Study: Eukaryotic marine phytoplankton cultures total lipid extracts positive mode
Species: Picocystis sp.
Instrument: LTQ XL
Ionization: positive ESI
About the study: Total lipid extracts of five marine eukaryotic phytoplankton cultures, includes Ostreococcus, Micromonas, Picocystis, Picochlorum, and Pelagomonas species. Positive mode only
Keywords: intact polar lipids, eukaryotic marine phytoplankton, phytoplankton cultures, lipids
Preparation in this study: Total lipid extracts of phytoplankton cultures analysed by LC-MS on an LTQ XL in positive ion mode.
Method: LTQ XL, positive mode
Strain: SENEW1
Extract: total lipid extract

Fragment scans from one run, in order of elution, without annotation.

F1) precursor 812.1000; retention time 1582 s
311.220 , 13; 313.279 , 97; 314.263 , 5; 331.055 , 4; 465.201 , 8; 537.244 , 12; 539.194 , 100; 540.239 , 7; 549.471 , 19; 550.655 , 12; 551.479 , 66; 567.322 , 7; 568.692 , 7; 777.386 , 4

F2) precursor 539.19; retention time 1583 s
190.985 , 12; 221.176 , 4; 237.261 , 3; 239.183 , 40; 240.149 , 2; 257.232 , 49; 258.207 , 2; 264.921 , 13; 313.198 , 100; 314.238 , 3; 355.222 , 6; 503.114 , 3; 521.115 , 4

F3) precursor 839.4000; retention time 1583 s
313.278 , 27; 314.314 , 13; 539.242 , 15; 540.246 , 15; 541.272 , 8; 564.294 , 8; 574.487 , 9; 575.490 , 10; 576.501 , 17; 577.484 , 9; 583.250 , 9; 613.432 , 100; 802.399 , 11; 820.243 , 23

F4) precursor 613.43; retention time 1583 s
301.208 , 99; 313.312 , 62; 335.252 , 23; 357.266 , 100; 577.332 , 3

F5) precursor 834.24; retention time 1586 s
261.227 , 10; 313.221 , 48; 317.325 , 7; 335.219 , 36; 465.224 , 8; 539.318 , 49; 561.239 , 33; 573.417 , 100; 591.414 , 70; 745.377 , 8; 763.404 , 7; 781.429 , 15; 799.449 , 54; 817.260 , 88

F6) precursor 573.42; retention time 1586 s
173.053 , 8; 187.143 , 6; 239.205 , 6; 243.180 , 22; 261.181 , 78; 277.182 , 5; 299.143 , 16; 313.289 , 46; 317.245 , 100; 333.209 , 13; 481.353 , 19; 499.347 , 51; 517.389 , 19; 555.398 , 7

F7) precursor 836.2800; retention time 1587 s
313.238 , 53; 335.226 , 41; 539.254 , 51; 540.308 , 14; 561.220 , 35; 573.437 , 85; 574.473 , 45; 591.324 , 74; 592.386 , 35; 781.401 , 14; 799.352 , 40; 800.428 , 23; 817.253 , 100; 818.253 , 38

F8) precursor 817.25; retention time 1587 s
261.240 , 7; 313.267 , 25; 317.243 , 5; 335.277 , 10; 465.218 , 4; 539.261 , 22; 561.301 , 17; 573.401 , 29; 591.315 , 100; 615.401 , 3; 745.323 , 11; 763.355 , 8; 781.366 , 13; 799.428 , 48

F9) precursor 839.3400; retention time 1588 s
313.247 , 18; 314.243 , 10; 539.252 , 10; 540.272 , 13; 564.274 , 8; 574.443 , 10; 575.412 , 7; 576.469 , 13; 583.185 , 8; 592.362 , 8; 601.274 , 7; 613.459 , 100; 802.405 , 10; 820.280 , 25

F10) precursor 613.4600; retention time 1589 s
301.154 , 100; 313.291 , 45; 335.251 , 45; 357.162 , 88

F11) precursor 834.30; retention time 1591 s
261.206 , 10; 313.269 , 50; 317.313 , 5; 335.322 , 42; 465.201 , 7; 539.229 , 47; 561.188 , 35; 573.461 , 100; 591.319 , 71; 745.411 , 7; 763.373 , 5; 781.456 , 16; 799.462 , 45; 817.267 , 85

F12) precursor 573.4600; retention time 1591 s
187.049 , 7; 201.097 , 9; 239.108 , 6; 243.222 , 25; 261.231 , 87; 277.142 , 9; 299.221 , 15; 313.313 , 66; 317.282 , 100; 333.262 , 11; 481.452 , 15; 499.393 , 57; 517.411 , 46; 555.389 , 6

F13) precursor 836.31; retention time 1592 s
313.260 , 52; 335.237 , 41; 539.272 , 49; 540.367 , 14; 561.205 , 36; 573.451 , 82; 574.468 , 43; 591.320 , 76; 592.385 , 34; 799.392 , 39; 800.373 , 22; 817.218 , 100; 818.261 , 49; 819.283 , 14

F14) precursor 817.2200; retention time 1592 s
261.228 , 8; 313.250 , 26; 317.229 , 6; 335.305 , 13; 353.234 , 3; 465.255 , 3; 539.259 , 24; 561.249 , 18; 573.408 , 26; 591.416 , 100; 745.478 , 10; 763.363 , 9; 781.388 , 10; 799.403 , 52

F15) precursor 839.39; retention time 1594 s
313.262 , 11; 314.245 , 7; 539.242 , 7; 540.252 , 6; 541.265 , 5; 575.510 , 5; 576.448 , 7; 579.172 , 8; 583.195 , 7; 601.259 , 9; 613.413 , 100; 614.535 , 7; 802.356 , 6; 820.293 , 15

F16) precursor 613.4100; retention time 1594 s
301.119 , 100; 302.192 , 3; 313.218 , 41; 335.261 , 26; 357.297 , 75; 358.305 , 2; 577.593 , 2; 595.389 , 3

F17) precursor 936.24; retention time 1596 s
313.238 , 100; 339.254 , 81; 577.457 , 62; 593.991 , 7; 595.148 , 80; 739.487 , 5; 756.479 , 5; 757.109 , 2

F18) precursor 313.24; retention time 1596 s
95.025 , 42; 97.021 , 18; 108.941 , 45; 111.066 , 7; 123.080 , 33; 136.913 , 10; 139.025 , 4; 151.071 , 12; 165.106 , 12; 201.104 , 6; 215.006 , 5; 221.157 , 6; 239.123 , 29; 257.267 , 100

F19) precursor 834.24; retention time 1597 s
261.270 , 9; 313.317 , 50; 317.217 , 5; 335.308 , 40; 465.247 , 8; 539.290 , 47; 561.228 , 32; 573.461 , 100; 591.293 , 70; 745.398 , 8; 763.455 , 5; 781.402 , 14; 799.395 , 45; 817.345 , 81

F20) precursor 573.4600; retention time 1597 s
159.054 , 4; 173.079 , 8; 243.073 , 29; 261.159 , 82; 277.178 , 6; 299.209 , 15; 313.218 , 53; 317.201 , 100; 333.243 , 10; 463.379 , 5; 481.453 , 24; 499.440 , 49; 517.421 , 44; 555.510 , 8

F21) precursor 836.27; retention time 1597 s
313.271 , 49; 335.229 , 39; 539.307 , 47; 540.307 , 12; 561.224 , 35; 573.471 , 82; 574.476 , 33; 591.371 , 70; 592.362 , 26; 781.388 , 13; 799.397 , 37; 800.437 , 19; 817.225 , 100; 818.287 , 35

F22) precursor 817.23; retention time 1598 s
261.204 , 10; 313.289 , 27; 317.271 , 6; 335.261 , 13; 465.179 , 3; 539.315 , 26; 561.162 , 19; 573.380 , 33; 591.355 , 100; 615.402 , 4; 745.461 , 10; 763.263 , 6; 781.417 , 12; 799.385 , 45

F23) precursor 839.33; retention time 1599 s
313.243 , 14; 314.267 , 8; 539.248 , 8; 540.283 , 8; 541.329 , 6; 574.503 , 8; 576.506 , 11; 579.303 , 7; 583.228 , 8; 592.380 , 8; 601.201 , 8; 613.468 , 100; 802.374 , 9; 820.233 , 21

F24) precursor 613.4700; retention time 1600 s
301.197 , 100; 313.309 , 36; 335.288 , 42; 357.246 , 79; 595.397 , 3

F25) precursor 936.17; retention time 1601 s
313.275 , 100; 337.371 , 3; 339.222 , 82; 575.498 , 4; 577.477 , 62; 593.281 , 4; 594.318 , 11; 595.169 , 76; 739.470 , 5; 756.477 , 6

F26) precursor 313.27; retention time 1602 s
95.065 , 42; 96.984 , 10; 103.050 , 6; 108.986 , 40; 111.115 , 9; 123.044 , 29; 125.041 , 7; 131.013 , 4; 137.072 , 24; 151.133 , 10; 164.978 , 4; 221.202 , 15; 239.275 , 23; 257.171 , 100

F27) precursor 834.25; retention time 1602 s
261.210 , 10; 313.207 , 51; 335.275 , 41; 465.170 , 7; 539.298 , 45; 561.190 , 34; 573.417 , 100; 590.826 , 12; 591.461 , 70; 745.403 , 8; 763.381 , 8; 781.316 , 19; 799.353 , 44; 817.304 , 85

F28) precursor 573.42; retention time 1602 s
160.994 , 5; 173.147 , 7; 187.069 , 4; 243.190 , 33; 261.207 , 81; 299.354 , 7; 313.245 , 46; 317.282 , 100; 333.214 , 19; 463.266 , 4; 481.404 , 12; 499.531 , 58; 517.448 , 42; 555.636 , 8

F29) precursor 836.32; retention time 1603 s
313.291 , 48; 335.232 , 39; 539.280 , 49; 540.327 , 12; 561.206 , 33; 573.461 , 82; 574.491 , 33; 591.314 , 73; 592.391 , 27; 781.426 , 12; 799.398 , 39; 800.416 , 19; 817.270 , 100; 818.261 , 35

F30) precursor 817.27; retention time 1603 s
261.251 , 9; 313.236 , 27; 317.144 , 5; 335.274 , 15; 539.334 , 23; 561.236 , 19; 573.403 , 37; 591.360 , 100; 592.367 , 4; 615.455 , 4; 745.409 , 13; 763.291 , 9; 781.435 , 12; 799.405 , 48
